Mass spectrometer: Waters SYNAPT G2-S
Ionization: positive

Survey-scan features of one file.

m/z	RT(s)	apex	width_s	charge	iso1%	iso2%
451.193	404	9.1e3	24	-	-	-
321.167	404	4.5e3	17	-	-	-
412.284	407	3.5e4	12	-	-	-
179.143	407	7.9e3	24	-	-	-
165.091	407	7.7e3	22	-	-	-
219.174	407	7.4e3	22	-	-	-
161.133	407	7.3e3	17	-	-	-
317.250	407	6.5e3	32	-	-	-
137.133	407	6.0e3	17	-	-	-
337.252	407	5.9e3	17	-	-	-
435.198	407	5.8e3	17	-	-	-
382.257	407	3.2e3	29	-	-	-
430.293	407	3.1e3	20	-	-	-
487.230	407	2.9e3	24	-	-	-
319.190	407	2.6e3	17	-	-	-
535.287	412	6.6e4	13	-	-	-
257.226	412	3.4e4	17	-	-	-
328.248	412	2.1e4	17	-	-	-
441.209	412	1.2e4	25	1	22	-
415.193	412	8.0e3	22	-	-	-
453.172	412	4.8e3	12	-	-	-
267.124	412	2.2e3	29	-	-	-
467.152	416	1.6e5	12	-	-	-
209.117	416	9.9e4	12	-	-	-
340.247	416	2.3e4	17	-	-	-
553.293	416	2.2e4	25	-	-	-
369.151	416	2.2e4	20	-	-	-
251.127	416	1.3e4	12	-	-	-
261.110	416	1.2e4	17	-	-	-
485.234	416	4.7e3	24	-	-	-
172.976	416	3.4e3	25	-	-	-
223.133	416	3.2e3	20	-	-	-
193.122	416	2.2e3	29	-	-	-
255.210	420	2.5e4	15	1	19	-
489.244	420	1.8e4	15	-	-	-
437.214	420	1.7e4	15	1	23	-
413.177	420	8.3e3	12	-	-	-
393.151	420	7.9e3	12	-	-	-
273.221	420	7.8e3	25	-	-	-
384.273	420	3.2e3	20	-	-	-
